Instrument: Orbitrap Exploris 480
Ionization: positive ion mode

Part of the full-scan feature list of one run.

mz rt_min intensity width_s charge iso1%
730.356 1.51 3.0e5 9 - -
723.490 1.51 2.8e5 9 - -
712.204 1.51 1.5e5 9 3 114
741.484 1.51 1.4e5 9 - -
713.423 1.52 1.8e5 9 - -
733.550 1.52 1.7e5 9 - -
700.278 1.52 1.4e5 9 - -
735.489 1.52 1.2e5 9 - -
776.323 1.56 6.7e7 9 1 14
786.599 1.56 1.2e7 9 - -
770.272 1.56 3.5e6 9 - -
774.196 1.56 2.2e6 8 - -
797.659 1.56 1.2e6 6 - -
765.575 1.57 5.4e6 9 - -
754.310 1.57 2.9e6 9 - -
782.563 1.57 2.6e6 9 1 47
782.283 1.57 2.2e6 9 - -
793.348 1.57 2.0e6 8 - -
796.734 1.57 1.1e6 6 - -
772.300 1.58 5.1e6 9 1 36
774.393 1.58 4.9e6 4 - -
760.581 1.58 2.3e6 9 - -
758.568 1.59 5.3e6 9 1 56
763.603 1.59 2.5e6 9 - -
756.324 1.59 1.7e6 9 - -
771.514 1.60 1.9e6 9 1 57
774.316 1.61 1.1e9 9 1 34
764.573 1.61 1.0e7 9 - -
784.241 1.61 6.6e6 9 - -
756.550 1.61 2.2e6 9 - -
796.298 1.63 3.7e8 9 1 32
789.618 1.63 1.0e6 9 - -
755.315 1.64 1.1e6 5 - -
753.585 1.64 9.6e5 9 - -
760.301 1.65 6.1e6 9 1 42
763.310 1.65 4.6e6 9 1 29
793.496 1.65 2.1e6 9 - -
796.377 1.66 1.9e6 3 - -
773.662 1.66 1.3e6 9 - -
757.553 1.66 1.0e6 6 - -
792.346 1.67 8.1e6 9 - -
785.586 1.67 3.1e6 9 - -
766.579 1.67 1.6e6 9 - -
769.270 1.69 2.0e7 9 - -
788.610 1.69 2.9e6 9 - -
785.661 1.69 1.2e6 9 - -
823.678 1.72 1.6e6 9 - -
823.756 1.72 1.6e6 9 - -
810.316 1.72 8.0e5 9 - -
830.377 1.72 5.0e5 9 - -
800.613 1.72 2.0e5 9 - -
806.507 1.73 1.3e6 9 - -
822.536 1.73 4.5e5 9 1 61
816.278 1.73 3.4e5 9 - -
832.240 1.73 2.1e5 9 - -
839.865 1.73 1.9e5 9 - -
834.241 1.73 1.3e5 9 - -
807.569 1.75 1.0e6 9 - -
807.726 1.75 5.0e5 9 - -
810.471 1.75 3.9e5 9 - -
800.310 1.75 2.8e5 9 - -
815.447 1.75 1.9e5 9 - -
819.889 1.75 1.5e5 9 2 84
827.268 1.75 1.2e5 4 - -
830.422 1.75 1.2e5 8 - -
848.768 1.76 2.1e6 9 - -
826.696 1.76 1.5e6 9 - -
821.664 1.76 5.6e5 9 1 48
832.582 1.76 5.5e5 9 1 49
840.511 1.76 5.0e5 9 - -
807.638 1.76 2.6e5 9 - -
822.595 1.76 1.9e5 9 - -
830.258 1.76 1.7e5 9 - -
808.276 1.76 1.6e5 9 - -
820.523 1.76 1.6e5 9 - -
817.505 1.76 1.3e5 9 - -
839.570 1.76 1.2e5 9 - -
815.705 1.77 1.9e6 9 - -
808.737 1.77 1.6e6 9 - -
834.752 1.77 9.8e5 9 - -
812.611 1.77 8.9e5 9 - -
817.884 1.77 8.8e5 9 - -
812.373 1.77 4.4e5 9 - -
814.506 1.77 4.1e5 9 - -
818.669 1.77 3.2e5 9 - -
836.611 1.77 3.2e5 9 - -
803.698 1.77 3.2e5 9 - -
816.386 1.77 2.4e5 9 - -
833.740 1.77 2.2e5 9 - -
826.312 1.77 1.8e5 5 - -
802.386 1.77 1.3e5 9 - -
805.310 1.77 1.2e5 5 - -
824.682 1.78 8.8e5 9 - -
819.723 1.78 5.5e5 9 - -
806.316 1.78 4.3e5 9 1 34
804.330 1.78 3.7e5 7 - -
842.671 1.78 3.6e5 9 - -
804.705 1.78 2.7e5 9 1 68
842.475 1.78 2.2e5 9 - -
812.551 1.78 1.2e5 9 - -
849.694 1.79 1.1e6 9 - -
804.550 1.79 7.4e5 9 - -
833.647 1.79 3.8e5 9 - -
840.654 1.79 2.8e5 9 - -
811.477 1.79 2.2e5 9 - -
829.295 1.79 1.6e5 8 - -
819.607 1.79 1.6e5 9 - -
818.505 1.79 1.2e5 3 - -
821.741 1.80 1.0e6 9 - -
803.649 1.80 4.5e5 9 1 44
814.633 1.80 3.9e5 9 - -
812.353 1.80 3.6e5 7 - -
826.775 1.80 2.6e5 9 - -
812.397 1.80 2.6e5 9 - -
846.702 1.80 2.4e5 9 - -
835.608 1.80 1.5e5 4 - -
801.691 1.82 2.1e6 9 - -
816.709 1.82 1.2e6 9 - -
840.710 1.82 9.2e5 9 - -
825.333 1.82 7.8e5 9 - -
811.753 1.82 5.9e5 9 1 33
838.782 1.82 5.5e5 9 1 53
807.365 1.82 3.6e5 9 1 30
800.412 1.82 2.1e5 6 - -
836.354 1.82 2.1e5 9 - -
845.542 1.82 1.8e5 9 - -
805.410 1.82 1.6e5 9 - -
832.633 1.82 1.3e5 9 - -
830.727 1.83 1.2e6 9 - -
842.726 1.83 1.1e6 9 - -
809.469 1.83 8.4e5 9 - -
810.654 1.83 6.1e5 9 - -
827.654 1.83 3.7e5 9 - -
841.521 1.83 3.3e5 9 - -
832.488 1.83 2.8e5 9 - -
833.355 1.83 2.8e5 9 - -
840.304 1.83 2.4e5 9 - -
811.318 1.83 2.3e5 9 - -
831.381 1.83 1.9e5 9 - -
822.481 1.84 1.8e6 9 - -
835.666 1.84 1.7e6 9 - -
847.756 1.84 1.3e6 9 - -
836.768 1.84 1.3e6 9 - -
802.558 1.84 8.3e5 9 - -
838.692 1.84 6.2e5 9 - -
844.685 1.84 6.2e5 9 1 77
804.347 1.84 5.1e5 9 - -
830.565 1.84 2.8e5 9 - -
826.225 1.84 2.4e5 9 - -
828.364 1.84 2.3e5 9 - -
844.256 1.84 1.9e5 9 - -
812.487 1.84 1.7e5 7 - -
824.254 1.84 1.6e5 9 - -
834.348 1.85 2.8e6 9 - -
819.336 1.85 1.7e6 9 - -
817.664 1.85 7.0e5 9 - -
829.667 1.85 6.5e5 9 - -
811.278 1.85 6.5e5 9 - -
831.681 1.85 5.0e5 9 - -
824.484 1.85 3.2e5 9 - -
847.676 1.85 3.1e5 9 - -
834.649 1.85 1.7e5 9 - -
812.835 1.85 1.6e5 9 - -
840.866 1.85 1.3e5 9 - -
867.543 1.89 2.3e6 9 - -
877.322 1.89 1.4e6 9 - -
884.773 1.89 1.2e6 9 - -
874.198 1.89 9.9e5 9 - -
895.280 1.89 7.5e5 9 - -
858.452 1.89 2.3e5 6 - -
880.308 1.90 1.0e6 9 - -
857.697 1.90 9.9e5 9 1 61
865.724 1.90 7.8e5 9 - -
890.815 1.90 6.6e5 9 - -
859.411 1.90 4.2e5 9 1 39
875.511 1.90 3.2e5 8 - -
888.403 1.91 2.6e6 9 - -
855.261 1.91 1.9e6 9 - -
862.785 1.91 1.6e6 9 1 63
891.679 1.91 1.1e6 9 - -
896.716 1.91 9.6e5 9 - -
870.226 1.91 7.9e5 9 - -
895.764 1.91 4.7e5 9 - -
864.712 1.91 3.6e5 9 - -
869.270 1.92 3.6e6 9 - -
868.539 1.92 2.0e6 9 1 43
876.716 1.92 1.6e6 9 - -
864.800 1.92 1.3e6 9 - -
883.346 1.92 7.7e5 9 - -
866.672 1.92 6.2e5 9 - -
892.830 1.92 6.0e5 9 1 47
888.801 1.92 5.4e5 9 1 44
859.760 1.92 4.9e5 9 - -
887.669 1.92 4.1e5 9 - -
861.356 1.92 3.1e5 7 - -
866.592 1.92 2.5e5 9 - -
867.597 1.92 2.4e5 8 - -
851.708 1.94 5.6e6 9 - -
892.340 1.94 4.5e6 9 - -
870.753 1.94 3.3e6 9 - -
